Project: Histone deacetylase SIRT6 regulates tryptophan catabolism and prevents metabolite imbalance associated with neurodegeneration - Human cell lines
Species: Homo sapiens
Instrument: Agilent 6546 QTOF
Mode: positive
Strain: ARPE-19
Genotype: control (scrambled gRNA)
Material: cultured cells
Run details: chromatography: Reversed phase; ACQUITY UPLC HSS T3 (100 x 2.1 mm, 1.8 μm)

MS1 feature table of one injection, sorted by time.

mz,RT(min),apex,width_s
251.125,10.35,1.9e4,6
383.251,10.37,1.2e5,5
226.180,10.37,1.2e5,5
282.146,10.37,9.6e4,5
509.355,10.37,8.9e4,5
289.248,10.37,5.6e4,5
316.248,10.42,1.2e5,5
263.122,10.44,3.3e4,6
471.183,10.44,2.2e4,5
144.138,10.46,1.2e5,5
466.315,10.46,3.0e4,5
185.153,10.48,1.9e4,4
246.152,10.52,3.1e4,6
230.211,10.54,4.1e4,5
252.193,10.54,3.8e4,5
484.189,10.56,3.9e4,5
151.111,10.56,2.4e4,6
285.130,10.58,7.7e4,5
118.094,10.58,3.0e4,61
251.161,10.60,1.9e4,14
506.288,10.60,1.7e4,8
200.164,10.62,1.3e5,5
185.165,10.62,3.8e4,8
213.146,10.64,4.3e4,5
688.217,10.67,1.0e5,6
173.164,10.67,4.8e4,6
344.111,10.67,1.9e4,5
269.138,10.69,2.9e4,5
522.145,10.71,5.3e4,5
309.126,10.71,2.1e4,6
279.038,10.73,1.2e5,5
257.172,10.73,2.9e4,6
301.198,10.73,1.9e4,14
277.127,10.75,3.6e4,5
322.185,10.75,2.1e4,5
267.167,10.77,2.2e4,5
643.224,10.79,3.3e4,5
191.164,10.81,1.5e5,5
115.111,10.81,2.4e4,5
59.049,10.81,2.4e4,5
208.190,10.81,1.9e4,5
230.247,10.83,9.6e4,5
334.294,10.83,3.7e4,5
318.299,10.83,3.1e4,5
406.202,10.83,2.9e4,5
457.130,10.85,8.6e4,5
386.289,10.85,3.2e4,6
158.154,10.87,6.1e4,6
215.175,10.87,2.5e4,6
687.213,10.90,5.2e4,6
237.157,10.90,3.2e4,6
258.206,10.92,3.4e4,4
763.679,10.92,2.6e4,122
81.520,10.96,1.6e5,203
643.224,10.96,7.8e4,6
322.115,10.96,1.9e4,8
343.295,10.98,1.5e5,5
365.276,10.98,5.7e4,5
288.252,10.98,1.8e4,5
205.120,11.00,1.8e4,5
302.304,11.02,3.6e4,6
346.330,11.02,3.0e4,5
261.109,11.04,4.1e4,5
151.111,11.04,2.6e4,9
255.158,11.04,2.2e4,5
342.263,11.06,2.2e4,6
390.357,11.06,1.9e4,5
257.172,11.08,2.2e4,5
884.739,11.08,2.0e4,123
669.203,11.10,7.3e4,5
258.278,11.10,4.0e4,5
691.185,11.10,2.5e4,5
412.305,11.10,2.0e4,6
926.076,11.10,1.8e4,104
61.007,11.13,4.8e4,190
643.224,11.15,3.6e4,9
353.229,11.15,2.0e4,8
185.153,11.17,1.2e5,10
230.211,11.17,3.8e4,6
167.143,11.17,3.1e4,6
763.345,11.17,2.3e4,123
193.158,11.17,2.1e4,5
223.109,11.17,2.0e4,5
202.180,11.17,2.0e4,8
388.305,11.19,1.0e5,6
335.105,11.19,6.2e4,10
233.151,11.19,2.2e4,5
167.012,11.21,3.0e4,257
172.169,11.21,2.9e4,5
227.125,11.23,1.5e5,5
205.143,11.23,4.0e4,5
260.167,11.23,2.8e4,5
222.169,11.23,2.3e4,5
241.179,11.25,2.4e4,6
344.279,11.27,1.5e5,6
250.177,11.27,8.8e4,13
158.154,11.27,8.1e4,6
228.195,11.27,7.5e4,13
214.252,11.27,2.3e4,8
273.253,11.27,2.0e4,13
339.177,11.29,3.4e4,6
242.284,11.31,4.0e4,5
199.180,11.31,2.3e4,5
184.169,11.31,1.9e4,5
83.060,11.33,2.3e4,247
885.408,11.33,1.9e4,110
239.127,11.33,1.9e4,6
228.268,11.38,3.0e4,8
211.131,11.38,1.9e4,6
224.146,11.40,1.0e5,5
157.122,11.40,4.0e4,6
278.138,11.40,2.1e4,6
261.111,11.40,2.0e4,8
198.185,11.42,7.8e4,6
283.093,11.42,5.1e4,6
207.135,11.42,4.2e4,6
306.169,11.42,3.2e4,6
227.200,11.46,1.6e5,6
294.240,11.48,2.6e4,6
194.151,11.50,4.7e4,5
255.159,11.50,3.6e4,5
378.240,11.50,3.2e4,5
265.140,11.52,7.0e4,5
243.158,11.52,1.8e4,5
184.169,11.54,7.2e4,5
223.063,11.56,1.1e5,5
414.320,11.56,2.3e4,6
355.245,11.61,9.0e4,5
333.263,11.61,5.4e4,5
161.096,11.61,1.8e4,5
180.135,11.63,3.7e4,5
930.482,11.63,3.0e4,185
251.172,11.63,2.0e4,5
454.154,11.63,2.0e4,167
251.125,11.67,4.6e4,5
61.039,11.69,8.7e4,345
409.178,11.69,3.1e4,6
249.206,11.71,6.4e4,6
236.164,11.71,5.2e4,6
266.232,11.71,2.2e4,5
255.159,11.73,1.4e5,5
277.140,11.73,8.5e4,5
300.216,11.73,6.9e4,5
239.164,11.73,4.3e4,6
293.114,11.73,3.9e4,5
273.189,11.73,1.8e4,5
214.089,11.75,1.2e5,6
351.213,11.75,8.5e4,5
292.102,11.75,4.1e4,163
930.983,11.75,2.9e4,175
941.974,11.75,2.4e4,194
455.383,11.77,3.1e4,5
704.356,11.79,2.1e4,143
270.315,11.81,9.6e4,5
919.491,11.81,5.8e4,163
225.148,11.81,2.2e4,6
337.234,11.84,2.8e4,6
299.183,11.84,2.2e4,5
367.153,11.86,4.9e4,8
389.135,11.86,3.5e4,6
201.185,11.86,3.3e4,9
349.142,11.86,2.2e4,5
613.330,11.86,2.2e4,148
919.993,11.94,5.4e4,157
133.105,11.94,2.3e4,419
931.485,11.94,2.1e4,177
300.289,11.96,1.2e5,5
980.995,11.96,4.0e4,149
229.119,11.96,2.8e4,6
304.175,11.98,1.3e5,5
332.206,11.98,9.3e4,5
325.104,11.98,4.6e4,5
113.059,11.98,3.6e4,5
654.333,11.98,2.3e4,133
277.179,12.00,9.8e4,5
265.105,12.00,1.8e4,8
251.161,12.04,4.7e4,6
981.496,12.04,4.0e4,148
137.132,12.04,4.0e4,5
890.654,12.04,2.8e4,162
233.150,12.04,2.1e4,4
81.070,12.04,2.0e4,5
211.169,12.04,1.7e4,8
295.187,12.06,5.8e4,5
290.232,12.06,2.9e4,5
309.203,12.09,4.7e4,6
157.122,12.09,2.9e4,5
433.209,12.09,2.1e4,5
658.236,12.11,5.6e4,154
371.326,12.11,3.1e4,5
372.310,12.13,7.6e4,5
194.117,12.13,2.3e4,322
186.185,12.17,5.5e4,5
446.311,12.17,4.1e4,5
189.091,12.17,2.0e4,5
449.148,12.19,5.1e4,10
302.305,12.19,3.1e4,6
466.174,12.19,2.7e4,9
471.129,12.19,2.1e4,10
118.094,12.21,3.3e4,20
242.284,12.21,2.4e4,9
223.096,12.23,9.6e4,6
177.054,12.23,5.6e4,5
245.078,12.25,8.0e4,5
773.944,12.25,6.2e4,165
380.255,12.25,4.3e4,6
229.119,12.25,2.1e4,5
920.997,12.25,1.9e4,154
256.299,12.29,2.8e4,9
367.142,12.29,1.8e4,112
329.004,12.29,1.8e4,6
311.184,12.32,3.3e4,5
333.166,12.32,3.1e4,5
263.081,12.32,2.4e4,5
910.987,12.32,1.8e4,157
221.152,12.34,4.9e4,5
209.153,12.34,2.4e4,6
704.690,12.34,2.4e4,142
918.685,12.34,2.0e4,177
220.145,12.34,2.0e4,5
228.195,12.36,5.7e4,6
468.307,12.38,8.9e4,6
409.174,12.40,7.4e4,4
788.963,12.40,4.8e4,170
387.192,12.42,4.9e4,5
789.465,12.44,1.6e5,5
497.332,12.44,7.5e4,5
515.319,12.44,7.0e4,5
237.106,12.44,5.2e4,5
493.337,12.44,3.5e4,5
449.347,12.44,3.4e4,5
434.311,12.44,3.0e4,5
407.300,12.44,2.1e4,5
507.352,12.44,2.1e4,5
277.177,12.44,1.8e4,9
205.122,12.46,2.3e4,5
89.008,12.48,4.8e4,132
639.223,12.48,2.0e4,167
722.915,12.50,2.2e4,123
329.229,12.52,5.6e4,9
330.229,12.52,2.4e4,6
307.247,12.52,2.1e4,6
460.268,12.57,1.5e5,5
437.192,12.57,1.1e5,5
453.166,12.57,7.2e4,5
432.237,12.57,5.9e4,4
118.094,12.57,3.2e4,25
309.214,12.59,4.8e4,8
90.055,12.59,2.2e4,372
213.148,12.61,6.5e4,5
195.137,12.61,4.2e4,5
328.356,12.63,2.4e4,8
910.485,12.63,1.9e4,144
323.146,12.65,6.7e4,6
336.141,12.65,6.5e4,5
359.217,12.65,4.4e4,5
143.959,12.65,3.0e4,143
318.190,12.65,2.4e4,6
346.221,12.65,1.8e4,6
366.139,12.67,9.2e4,175
300.289,12.67,7.7e4,8
774.445,12.67,5.1e4,158
242.284,12.67,3.6e4,8
310.234,12.69,1.4e5,5
288.253,12.69,1.3e5,5
427.313,12.69,4.1e4,5
814.965,12.69,2.1e4,143
172.169,12.69,1.9e4,5
787.959,12.71,9.5e4,173
295.190,12.71,7.8e4,5
227.211,12.71,3.8e4,5
250.216,12.73,9.4e4,10
291.242,12.73,8.2e4,10
91.008,12.73,6.2e4,133
92.503,12.73,5.4e4,127
83.085,12.73,5.4e4,10
244.227,12.73,5.4e4,5
69.993,12.73,4.9e4,128
121.101,12.73,4.8e4,5
125.096,12.73,4.7e4,10
149.132,12.73,4.1e4,10
151.148,12.73,4.0e4,10
95.085,12.73,4.0e4,10
109.101,12.73,3.8e4,10
92.005,12.73,3.6e4,115
249.182,12.73,3.0e4,10
272.257,12.73,2.5e4,11
57.070,12.73,2.2e4,6
107.085,12.73,2.2e4,9
125.132,12.73,2.0e4,10
285.203,12.75,1.1e5,5
200.200,12.75,1.1e5,5
213.148,12.75,5.2e4,5
280.248,12.75,5.1e4,5
219.195,12.75,4.5e4,5
91.039,12.75,4.3e4,5
297.110,12.75,3.4e4,5
308.279,12.75,3.4e4,5
263.221,12.75,2.4e4,4
225.147,12.75,2.4e4,4
71.085,12.75,2.3e4,5
815.919,12.75,2.1e4,101
494.323,12.75,2.0e4,14
241.177,12.77,1.1e5,6
788.461,12.77,8.2e4,172
924.501,12.80,2.3e4,147
70.991,12.80,2.1e4,127
402.357,12.84,8.3e4,6
183.080,12.86,3.7e4,5
250.118,12.86,3.5e4,5
722.414,12.86,2.8e4,125
328.356,12.88,3.2e4,8
184.985,12.90,1.6e5,153
198.185,12.92,9.1e4,6
332.279,12.92,3.7e4,6
65.012,12.92,3.2e4,373
124.964,12.92,1.8e4,130
332.330,12.94,1.5e5,6
337.234,12.94,9.2e4,6
360.310,12.94,5.9e4,6
197.153,12.94,4.8e4,5
547.471,12.94,4.8e4,175
244.226,12.94,1.9e4,6
353.208,12.94,1.8e4,10
111.521,12.96,2.4e4,134
400.279,12.98,2.0e4,5
112.018,13.00,9.1e4,147
186.981,13.00,7.3e4,142
521.455,13.00,1.8e4,182
816.421,13.00,1.8e4,113
372.346,13.03,6.9e4,5
227.164,13.03,6.2e4,5
270.315,13.03,5.7e4,13
337.140,13.03,2.8e4,6
214.216,13.03,2.4e4,9
360.216,13.03,2.2e4,6
249.182,13.09,5.9e4,5
272.258,13.09,4.7e4,6
227.200,13.09,2.9e4,5
548.474,13.09,2.1e4,190
337.234,13.15,1.4e5,5
332.279,13.15,3.8e4,5
315.252,13.15,3.3e4,5
353.208,13.15,2.4e4,5
454.313,13.15,2.3e4,5
360.310,13.15,2.1e4,6
195.101,13.15,1.8e4,5
65.019,13.17,1.6e5,380
199.169,13.17,1.9e4,6
925.003,13.19,2.2e4,144
170.096,13.21,1.5e5,5
337.104,13.21,2.3e4,5
315.155,13.21,1.7e4,6
326.377,13.23,9.3e4,5
387.271,13.23,1.7e4,13
807.499,13.28,3.7e4,203
229.227,13.28,3.2e4,5
277.079,13.28,3.2e4,5
399.357,13.32,2.5e4,6
421.339,13.32,2.0e4,6
167.070,13.34,5.3e4,6
297.082,13.34,3.4e4,5
209.153,13.36,7.2e4,9
282.206,13.36,1.8e4,9
236.029,13.40,3.1e4,5
118.094,13.40,2.8e4,89
299.182,13.42,1.3e5,6
294.227,13.42,6.4e4,6
322.258,13.42,4.1e4,6
277.200,13.42,2.2e4,6
311.126,13.46,2.6e4,4
496.338,13.51,3.0e4,6
437.311,13.53,7.6e4,5
414.237,13.53,6.8e4,5
430.388,13.53,5.4e4,5
200.200,13.55,1.5e5,6
387.271,13.55,2.5e4,6
377.135,13.59,4.7e4,6
400.211,13.59,4.3e4,6
343.244,13.59,1.8e4,6
167.033,13.61,6.5e4,5
301.140,13.61,3.8e4,5
225.148,13.61,2.5e4,5
546.487,13.61,2.0e4,34
185.153,13.63,1.8e4,5
221.153,13.65,3.7e4,5
165.091,13.65,3.5e4,5
400.378,13.67,8.4e4,6
197.153,13.67,8.3e4,5
261.105,13.74,1.3e5,8
283.087,13.74,1.1e5,8
364.053,13.74,2.0e4,6
298.346,13.76,5.7e4,16
279.101,13.80,1.4e5,5
363.098,13.80,7.6e4,5
518.320,13.80,6.7e4,5
325.143,13.80,5.8e4,5
372.135,13.82,2.0e4,5
824.526,13.88,3.5e4,168
312.229,13.90,1.2e5,8
